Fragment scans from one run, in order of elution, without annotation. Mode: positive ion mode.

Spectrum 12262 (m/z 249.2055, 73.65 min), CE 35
strong (>30%): 173.0605 231.0521 234.0615
medium (5-30%): 115.1186 170.8242 175.0584 186.9073 191.1391 193.0408 203.0866 219.0622 221.1357 222.0362 233.0708

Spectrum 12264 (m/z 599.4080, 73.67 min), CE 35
strong (>30%): 507.4766 581.5593
medium (5-30%): 221.0998 281.2309 364.3320 377.4289 441.3653 563.4573
weak (<5%): 207.1021 208.9718 391.1842 489.3437 493.4030 580.9224

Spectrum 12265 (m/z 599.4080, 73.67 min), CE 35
strong (>30%): 507.4387 508.3996 581.5208
medium (5-30%): 207.0940 221.0857 281.1401 364.2636 377.3583 391.3203 441.4052 489.4253 493.4532 563.4886 582.5112

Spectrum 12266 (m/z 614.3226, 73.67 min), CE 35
strong (>30%): 554.3748 569.3585 582.3164 595.3163 596.3386 597.3646
medium (5-30%): 325.4036 399.2827 459.8300 502.3210 522.3806 553.4132 570.4236 581.3892

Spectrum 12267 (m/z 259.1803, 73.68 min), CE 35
strong (>30%): 144.0177 160.9735 242.1814
weak (<5%): 116.0852 241.3014

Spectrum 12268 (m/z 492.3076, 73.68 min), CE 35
strong (>30%): 184.1475 474.3676
medium (5-30%): 473.3178
weak (<5%): 309.3742 317.2314 327.3550 334.2475 364.7407 433.2040 445.8446 451.2274 456.4216 460.4508 482.6868

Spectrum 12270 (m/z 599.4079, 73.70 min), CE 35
strong (>30%): 507.4095 508.5428 581.4684
medium (5-30%): 207.1819 209.1623 221.1337 233.1598 281.0957 373.3213 377.1965 391.3298 441.4374 563.5060 582.6263

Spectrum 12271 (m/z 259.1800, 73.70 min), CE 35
strong (>30%): 144.0100 161.0049 242.0918

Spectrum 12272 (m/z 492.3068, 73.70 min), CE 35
strong (>30%): 184.0009 474.3871
weak (<5%): 309.3374 310.3400 327.0832 328.0467 358.3102 393.4415 432.4498 447.3227 455.7445 462.7057 476.4871 483.5099

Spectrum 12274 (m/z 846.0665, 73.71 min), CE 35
strong (>30%): 673.5372 755.7475 800.3765 823.6785 827.5256 828.7037
medium (5-30%): 361.1758 632.5911 636.1007 681.5454 696.5254 722.4940 744.9913 801.4416

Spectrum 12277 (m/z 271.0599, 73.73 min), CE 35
strong (>30%): 153.0069 225.0381 243.1441 252.0210 253.1580
medium (5-30%): 143.0866 197.1043 203.1681 211.1265 228.1355 229.2010 229.9073 234.9289 262.2346

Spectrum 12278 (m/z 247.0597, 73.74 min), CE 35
strong (>30%): 231.9983
weak (<5%): 217.0257 229.0638

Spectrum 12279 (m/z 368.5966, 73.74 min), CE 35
strong (>30%): 350.2617 351.2888
medium (5-30%): 133.0298 148.9985 270.1443 281.0962 282.3099 309.0902 311.2077 323.2339 324.3890 325.3642 327.1385 332.2240

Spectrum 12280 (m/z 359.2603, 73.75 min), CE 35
strong (>30%): 340.4073 341.2661
medium (5-30%): 251.2119 313.1812 323.2820
weak (<5%): 247.2690 269.3036 297.3116 300.0970 314.7606 317.8075 331.1086 342.1554 350.1846

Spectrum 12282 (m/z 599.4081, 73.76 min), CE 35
strong (>30%): 508.4483 582.4878
medium (5-30%): 221.1281 222.1857 378.3966 442.3275 507.6020 509.4796 564.4011 583.4587
weak (<5%): 299.1220 359.3201 392.3958 490.4660

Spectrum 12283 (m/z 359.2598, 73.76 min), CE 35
strong (>30%): 341.2850
medium (5-30%): 251.2854 265.2371 313.1806 315.1897 323.2064 331.1237
weak (<5%): 197.0146 269.3305 296.3666 314.3617 317.1690 330.1219 349.7355

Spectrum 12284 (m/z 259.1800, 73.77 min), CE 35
strong (>30%): 144.0236 145.1075 160.9983 162.0776 242.1815
medium (5-30%): 243.2195
weak (<5%): 116.1392 214.0747

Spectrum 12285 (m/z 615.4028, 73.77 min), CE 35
strong (>30%): 524.3816 598.4960
medium (5-30%): 221.0780 222.1890 390.4064 506.4735 510.1182 523.3596 525.4802 580.4961 599.4575
weak (<5%): 364.2650 542.5651 558.6595

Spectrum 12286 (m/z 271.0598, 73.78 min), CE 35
strong (>30%): 153.0517 252.2000 253.2183
medium (5-30%): 118.9854 129.0368 213.2653 215.1230 225.1095 228.2609 229.1024 230.0260 239.0687 243.0637 262.0517

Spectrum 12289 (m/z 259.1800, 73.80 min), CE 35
strong (>30%): 143.9754 145.0211 160.9805 242.1255
medium (5-30%): 162.0896 243.2138

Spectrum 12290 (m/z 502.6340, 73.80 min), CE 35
strong (>30%): 484.2748 485.4209
medium (5-30%): 287.1123 288.2277 337.7273 347.4200 353.1675 357.3066 359.3633 404.4780 439.3256 441.2275 446.9058 494.1967

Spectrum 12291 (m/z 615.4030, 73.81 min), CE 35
strong (>30%): 524.4540 598.5101
medium (5-30%): 221.0908 222.1248 390.3032 412.3539 418.4758 506.5153 510.4426 523.4305 525.4258 542.4217 580.4822 599.5282

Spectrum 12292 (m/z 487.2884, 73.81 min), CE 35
strong (>30%): 441.0605 451.1872 469.2676
medium (5-30%): 221.0738 229.1750 271.2396 315.3279 353.2720 358.9927 370.9285 389.2452 443.3043 463.9933 478.9288

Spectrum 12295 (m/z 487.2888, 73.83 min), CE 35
strong (>30%): 469.2840
medium (5-30%): 294.9375 299.1286 325.3080 359.1559 431.2036 441.2217 443.4291 445.8696 451.3952 459.3708 468.5356 470.2067 477.6679

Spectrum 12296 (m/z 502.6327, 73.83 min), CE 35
strong (>30%): 484.2467 485.3087 493.2841
medium (5-30%): 219.1985 254.8820 362.1205 400.4066 414.3103 420.1665 422.8000 461.5370 466.7745 472.2247 480.3227

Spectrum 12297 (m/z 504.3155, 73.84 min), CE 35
strong (>30%): 325.1113 469.3972 486.4555 487.2604
medium (5-30%): 215.1669 233.2154 302.3174 397.4865 448.2032 461.0431 468.7016 495.8758 497.1471 501.9289

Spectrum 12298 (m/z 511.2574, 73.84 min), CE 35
strong (>30%): 253.0793 493.2811
medium (5-30%): 160.9677 185.1337 348.3282 367.3286 421.8288 433.0341 451.2911 465.1567 467.3022 475.1548 496.7621 501.4538

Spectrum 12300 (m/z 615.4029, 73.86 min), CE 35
strong (>30%): 523.4119 597.4719
medium (5-30%): 221.0553 389.3561 505.4290 509.4733 557.4190 579.5046
weak (<5%): 247.1184 287.1552 373.4620 417.3850 429.4038 465.5396

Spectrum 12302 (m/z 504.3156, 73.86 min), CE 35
strong (>30%): 325.2454 486.5148
medium (5-30%): 215.1601 233.2541 307.2312 388.6559 395.3159 416.1945 444.2295 468.5056 469.4699 485.7238 487.2878 495.1751

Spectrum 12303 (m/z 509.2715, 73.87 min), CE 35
strong (>30%): 259.1619 347.3818 491.2948
medium (5-30%): 185.2040 260.1303 267.3162 363.2161 380.3921 393.4146 420.2335 437.4037 449.0276 472.2917 500.2534

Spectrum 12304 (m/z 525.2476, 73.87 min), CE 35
strong (>30%): 506.7350 507.4924
medium (5-30%): 218.9266 289.2511 293.0171 315.3640 357.3601 424.9849 427.2882 437.2401 480.3514 481.7458 495.4476 514.2322

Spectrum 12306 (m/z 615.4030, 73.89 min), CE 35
strong (>30%): 523.4037 597.4996
medium (5-30%): 221.2242 287.2160 389.3464 505.3981 509.4576 541.5013 557.4684 579.5630
weak (<5%): 363.4195 417.2562 429.3665 457.4357

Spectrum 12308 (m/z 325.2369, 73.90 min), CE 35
strong (>30%): 215.2082 233.2372 268.1700 269.1630 307.3068
medium (5-30%): 135.1299 205.1356 235.1814 251.0741
weak (<5%): 121.1114 149.1918 247.2095 289.2827 297.1434

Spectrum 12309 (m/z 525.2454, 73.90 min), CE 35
strong (>30%): 325.2258 481.0333 506.7453 507.5235
medium (5-30%): 205.0532 275.0594 289.1254 311.0598 343.2319 386.4277 464.7900 486.7181 489.3182 516.7200

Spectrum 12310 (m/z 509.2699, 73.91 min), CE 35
strong (>30%): 347.3263 491.1082
medium (5-30%): 259.2740 275.1993 282.2592 313.2650 317.1667 335.1151 407.2779 421.2529 473.2114 478.2653 479.7143 492.0059

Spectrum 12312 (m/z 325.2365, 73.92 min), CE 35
strong (>30%): 215.2405 233.1411 268.1249 269.1721 307.2617
medium (5-30%): 135.1155 149.0403 247.2717 251.2435
weak (<5%): 121.0134 137.0717 159.0757 205.1542 297.2033

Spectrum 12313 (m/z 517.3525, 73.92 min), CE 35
strong (>30%): 259.2954 499.3592
medium (5-30%): 435.7839 459.4690 471.2653 481.3170 492.2125 500.3484 508.0233
weak (<5%): 241.8869 299.3478 305.3159 332.4124 401.4529

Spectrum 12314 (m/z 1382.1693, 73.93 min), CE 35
strong (>30%): 896.0543 897.1591 1314.6631 1373.9355
medium (5-30%): 632.2449

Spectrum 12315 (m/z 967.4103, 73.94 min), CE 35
strong (>30%): 397.2954 536.5029 590.5551 654.4051 664.4823 681.5072 791.1196 816.7036 879.5481 946.1591 948.6418 949.6812
medium (5-30%): 328.1511 922.6340

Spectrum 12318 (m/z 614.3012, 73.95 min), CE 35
strong (>30%): 571.5964 595.3986 596.4866
medium (5-30%): 396.0870 401.2198 434.2517 478.3601 498.3432 515.4649 529.5001 553.1584 569.8736 598.4072 604.2220

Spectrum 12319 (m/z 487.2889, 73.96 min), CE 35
strong (>30%): 377.1478 442.0243 446.9555 452.4145 469.6797 470.3853 471.4930
medium (5-30%): 396.1021 419.2861 421.2343 425.2178 451.4898 465.1024 479.0771

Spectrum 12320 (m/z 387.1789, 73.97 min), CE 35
strong (>30%): 127.0159 263.0748 281.1563 355.2596 368.3814 369.3740
medium (5-30%): 207.0373 232.8308 245.1930 265.1839 327.1918 341.3373 345.9410 351.1977

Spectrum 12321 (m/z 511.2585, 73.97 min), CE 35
strong (>30%): 253.1100 493.3733
medium (5-30%): 271.0364 281.1148 337.2302 359.2814 378.7160 379.3920 413.3815 437.3138 453.1037 467.0634 492.4869 499.0136

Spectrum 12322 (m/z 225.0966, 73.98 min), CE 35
strong (>30%): 183.0378 183.9979 207.0499
medium (5-30%): 147.0719 163.0179 164.9820 169.0476 179.0552 182.1081 189.0628 197.1100 204.2062 208.9221 210.1303

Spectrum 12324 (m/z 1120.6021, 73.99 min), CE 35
strong (>30%): 513.5399 543.3058 555.1674 962.7203 970.2703 989.9729 1073.9584 1102.4022
medium (5-30%): 371.8923 606.9309 827.1586 892.4158 975.2150 1048.2303

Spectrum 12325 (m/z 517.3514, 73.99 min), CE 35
strong (>30%): 259.1160 499.0419
medium (5-30%): 245.1675 365.1199 400.1326 425.3224 427.4938 435.4377 471.3995 473.3856 481.2632 489.5261 499.6747 502.0580

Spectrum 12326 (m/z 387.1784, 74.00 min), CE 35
strong (>30%): 119.0145 126.9014 263.0976 281.1376 369.3657
medium (5-30%): 207.1005 233.0247 245.1855 255.1908 265.0981 327.2979 346.2774 355.3257 357.1900

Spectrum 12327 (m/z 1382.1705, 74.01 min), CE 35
strong (>30%): 772.6074 789.5682 1187.3923 1267.7478
medium (5-30%): 638.1547 1055.8291 1233.7271

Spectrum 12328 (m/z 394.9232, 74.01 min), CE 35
strong (>30%): 377.3543
medium (5-30%): 147.0803 291.1804 335.1402 337.3347 349.3341 353.4255 359.2387 376.3746
weak (<5%): 155.0014 301.2355 367.3562 385.2276 386.0314

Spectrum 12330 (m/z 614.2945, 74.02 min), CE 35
strong (>30%): 528.0046 555.3287 560.9460 570.6387 583.4057 595.3251 596.3804 597.3299
medium (5-30%): 444.1403 478.1724 483.4186 496.2581 556.2997 582.4332

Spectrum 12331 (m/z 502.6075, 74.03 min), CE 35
strong (>30%): 484.4308 485.4402
medium (5-30%): 277.1479 297.9486 386.6563 402.3163 419.1124 431.1919 442.3556 456.0684 459.2889 475.2183 492.2736 493.6643

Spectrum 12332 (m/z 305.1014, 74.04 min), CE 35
strong (>30%): 202.9983
weak (<5%): 259.1539 286.2440 287.1726

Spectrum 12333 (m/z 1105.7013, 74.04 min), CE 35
strong (>30%): 616.6660 998.3629 1069.6562
medium (5-30%): 596.4814 725.3269 847.6224 971.5361 1028.3738 1061.3120 1073.8086 1076.0204

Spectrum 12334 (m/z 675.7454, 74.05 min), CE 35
strong (>30%): 446.1889 639.4882 657.2897
medium (5-30%): 343.0518 374.1351 475.1690 538.0982 540.9744 588.1370 615.3480 616.2329 630.0500 643.5678 658.2186

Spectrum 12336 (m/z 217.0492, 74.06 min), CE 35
strong (>30%): 201.9953
medium (5-30%): 172.9584 189.0286
weak (<5%): 117.0670 143.0934 145.1092 161.0529 199.0914 203.0473

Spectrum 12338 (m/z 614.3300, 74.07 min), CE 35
strong (>30%): 595.3361 596.3320
medium (5-30%): 385.4384 424.9890 441.2086 467.7314 515.5879 525.2224 544.8890 551.4059 577.7102 581.3596 582.5580 585.6312

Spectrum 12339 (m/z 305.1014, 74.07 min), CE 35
strong (>30%): 203.0214
weak (<5%): 286.3701 287.2526

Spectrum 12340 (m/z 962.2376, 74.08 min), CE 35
strong (>30%): 553.3991 580.5140 799.8401 811.0280 833.1280 834.9716 864.8766 879.4295 906.6506 917.3627 943.5963 944.6530 953.4877
medium (5-30%): 399.2671

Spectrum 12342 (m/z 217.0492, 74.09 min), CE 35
strong (>30%): 202.0071
medium (5-30%): 173.0619 188.9718
weak (<5%): 115.0828 117.0955 142.9883 145.0827 160.9225 185.1496 199.1518 203.0941

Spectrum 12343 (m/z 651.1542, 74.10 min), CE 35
strong (>30%): 271.1057 519.1521
medium (5-30%): 433.0219 565.1517
weak (<5%): 403.1368 475.2203 488.7883 501.1713 524.3169 632.5075 633.3289

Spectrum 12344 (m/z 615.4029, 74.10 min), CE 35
strong (>30%): 523.4744 524.4691 597.4695 598.4837
medium (5-30%): 221.1247 389.3760 411.3362 429.3439 505.4861 509.3925 557.6094 579.5334
weak (<5%): 207.1585 390.2621

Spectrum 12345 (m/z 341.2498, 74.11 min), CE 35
strong (>30%): 323.2785
medium (5-30%): 296.3636
weak (<5%): 109.1164 121.0361 135.0878 146.9469 149.1505 161.1509 217.1313 231.1842 245.2256 247.1877 299.1584 305.3068

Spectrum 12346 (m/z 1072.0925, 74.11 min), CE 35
strong (>30%): 654.2394 761.5115 787.2413 858.7483 889.6438 998.9121 1011.8684 1053.0793
medium (5-30%): 529.4553 759.6802 909.2047 936.5500 987.6964 1003.6110

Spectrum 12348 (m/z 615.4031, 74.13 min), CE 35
strong (>30%): 523.4277 597.4702
medium (5-30%): 221.1398 389.3652 429.3193 505.4062 509.4988 524.4133 541.3635 557.4828 579.4628 598.5214
weak (<5%): 457.3564 580.5834

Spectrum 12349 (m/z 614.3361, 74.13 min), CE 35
strong (>30%): 540.2518 570.4517 595.3182 596.3016
medium (5-30%): 327.3963 525.4040 543.6107 554.3574 556.2927 569.3591 578.6856 579.4422 582.3289 591.1849

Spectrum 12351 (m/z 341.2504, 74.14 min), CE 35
strong (>30%): 323.2715
medium (5-30%): 247.2714
weak (<5%): 108.9884 120.9893 123.0488 135.0526 146.9037 149.1370 193.1216 231.2014 245.1985 299.3386 305.2982 313.2540

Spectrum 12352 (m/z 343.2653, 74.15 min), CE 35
strong (>30%): 325.2942
weak (<5%): 297.3711 301.0857 307.3541 314.3621

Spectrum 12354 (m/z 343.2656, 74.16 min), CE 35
strong (>30%): 325.2973
weak (<5%): 247.1952 297.3079 307.2051

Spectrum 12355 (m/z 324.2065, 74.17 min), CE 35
strong (>30%): 268.2261
weak (<5%): 212.1011 306.0016

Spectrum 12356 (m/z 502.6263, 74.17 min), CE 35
strong (>30%): 445.4154 475.2840 484.3651 485.2343 493.9240
medium (5-30%): 332.1483 347.4152 378.3131 418.2896 442.5060 455.8859 458.4875 466.7787 471.0471

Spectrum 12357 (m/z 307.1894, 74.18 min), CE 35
strong (>30%): 289.1740
medium (5-30%): 205.1015 271.2059
weak (<5%): 158.9961 203.0695 203.9852 215.2334 233.1351 249.1643 251.2257 253.0394

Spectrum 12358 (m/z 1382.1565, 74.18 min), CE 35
strong (>30%): 1077.7109 1219.5944 1253.0841 1333.3817 1345.5746

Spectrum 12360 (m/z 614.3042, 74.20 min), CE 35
strong (>30%): 595.3875 596.3610 601.1486
medium (5-30%): 325.3129 328.2789 419.3140 462.3031 563.0108 567.6094 577.7228 582.3798 586.5328 597.2187 605.0596

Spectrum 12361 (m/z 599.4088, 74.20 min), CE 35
strong (>30%): 507.4921 581.5466
medium (5-30%): 221.1869 281.1949 299.2750 391.3136 415.3776 441.4135 553.3582 563.4648 580.4122 590.0479
weak (<5%): 364.2972 373.3906

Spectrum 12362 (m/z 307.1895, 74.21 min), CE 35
strong (>30%): 289.2311
medium (5-30%): 205.0193 271.1452
weak (<5%): 137.1183 159.0638 173.1695 203.0402 203.9698 215.2010 233.1141 249.1364 253.2033 265.3310

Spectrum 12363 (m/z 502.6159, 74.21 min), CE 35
strong (>30%): 484.3575 485.4663
medium (5-30%): 307.1006 348.3836 366.2661 383.2392 436.1267 443.4239 445.4880 457.1455 466.0985 474.7134 475.4117 493.4072

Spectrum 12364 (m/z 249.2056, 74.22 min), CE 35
strong (>30%): 115.0202 172.9512 231.1232 234.1526
medium (5-30%): 100.8902 116.9687 132.8275 174.9990 189.0644 193.1346 202.9806 207.0844 208.0702 221.0967

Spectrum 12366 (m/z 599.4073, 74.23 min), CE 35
strong (>30%): 507.4134 581.5000
medium (5-30%): 221.1010 281.3029 359.3146 377.4472 381.3884 441.4825 545.3661 563.5025
weak (<5%): 181.1597 373.3109 415.3273 580.3499

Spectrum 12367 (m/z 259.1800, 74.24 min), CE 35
strong (>30%): 144.0269 160.9901 242.1755
weak (<5%): 203.1075 227.2194 231.1324 241.0217

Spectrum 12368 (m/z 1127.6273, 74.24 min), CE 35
strong (>30%): 648.4012 723.1760 763.0081 802.5476 835.6113 909.2404 942.0308 947.2802 948.8801 965.4806 1048.8147 1083.5150 1108.8380 1109.5360

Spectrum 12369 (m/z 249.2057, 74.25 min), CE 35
strong (>30%): 172.9426 231.1503 234.1204
medium (5-30%): 101.0405 117.0119 174.9091 191.1098 193.1030 207.0609 208.1463 221.1770 239.8134
weak (<5%): 188.9825 203.0554

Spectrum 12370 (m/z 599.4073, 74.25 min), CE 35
strong (>30%): 507.4760 508.5685 581.4675
medium (5-30%): 209.2258 221.1924 233.2158 299.2846 364.3028 373.1709 377.3800 381.4506 563.4699 564.5936 582.4697

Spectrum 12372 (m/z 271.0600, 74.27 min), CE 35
strong (>30%): 128.0597 143.9820 152.9709 253.1366
medium (5-30%): 157.0253 161.1981 169.1495 203.0529 211.1569 224.9866 229.1055 243.0300 252.1854 254.1925

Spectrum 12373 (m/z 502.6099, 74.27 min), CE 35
strong (>30%): 484.4394 485.2572 493.8318
medium (5-30%): 269.1801 271.0572 370.3000 391.1946 415.3174 429.1987 466.0990 474.3748 475.2738 479.4904 487.0715

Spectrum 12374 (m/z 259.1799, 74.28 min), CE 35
strong (>30%): 144.1006 161.0431 242.1907
medium (5-30%): 241.2190
weak (<5%): 203.1052 213.1290 217.0759 218.0104 227.2064 231.1751 240.2325

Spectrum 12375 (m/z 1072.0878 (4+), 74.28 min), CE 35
strong (>30%): 508.7565 607.5236 756.2675 793.8728 908.5146 911.8301 926.6013 928.3562 971.9102 985.8721 1039.6997 1041.3296 1053.5052 1054.8221

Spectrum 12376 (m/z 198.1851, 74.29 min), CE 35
strong (>30%): 69.0056 80.9923 82.9659 92.9854 95.0363 97.0054 99.9977 107.0140 111.0831 121.0968 180.1014
medium (5-30%): 79.0150 114.1137 128.0234

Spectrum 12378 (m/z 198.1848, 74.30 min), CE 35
strong (>30%): 69.0458 81.0628 83.0404 93.0158 94.9979 97.0414 99.9557 107.0675 110.8998 114.0946 121.1012 180.1112
medium (5-30%): 79.0084 156.1935

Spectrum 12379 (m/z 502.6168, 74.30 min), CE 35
strong (>30%): 484.3790
medium (5-30%): 240.2139 279.6953 291.2218 345.8617 404.4188 457.1335 465.4977 466.4503 471.2475 475.4459 485.4314 489.0139 493.1776

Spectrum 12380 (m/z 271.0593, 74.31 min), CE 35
strong (>30%): 128.0110 144.0687 253.1449
medium (5-30%): 143.1232 145.0536 153.0206 161.0767 214.9219 225.0364 229.0516 230.0179 235.1387 243.1037 254.2825

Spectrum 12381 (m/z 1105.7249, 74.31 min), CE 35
strong (>30%): 700.1285 803.4996 949.2572 1021.7775 1031.8236 1043.3387 1061.1156 1085.9650 1087.6431
medium (5-30%): 515.4634 749.7239 823.1143 965.3618 1069.8959

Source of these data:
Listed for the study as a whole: Petroselinum crispum, blank sample
Acquired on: LTQ-FT (Thermo Fisher Scientific)
This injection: tissue: shoot; organism: Petroselinum crispum; treatment: cultivation shelf grown; cultivar: Paramount
Study: LC-MS analysis of parsley
Repository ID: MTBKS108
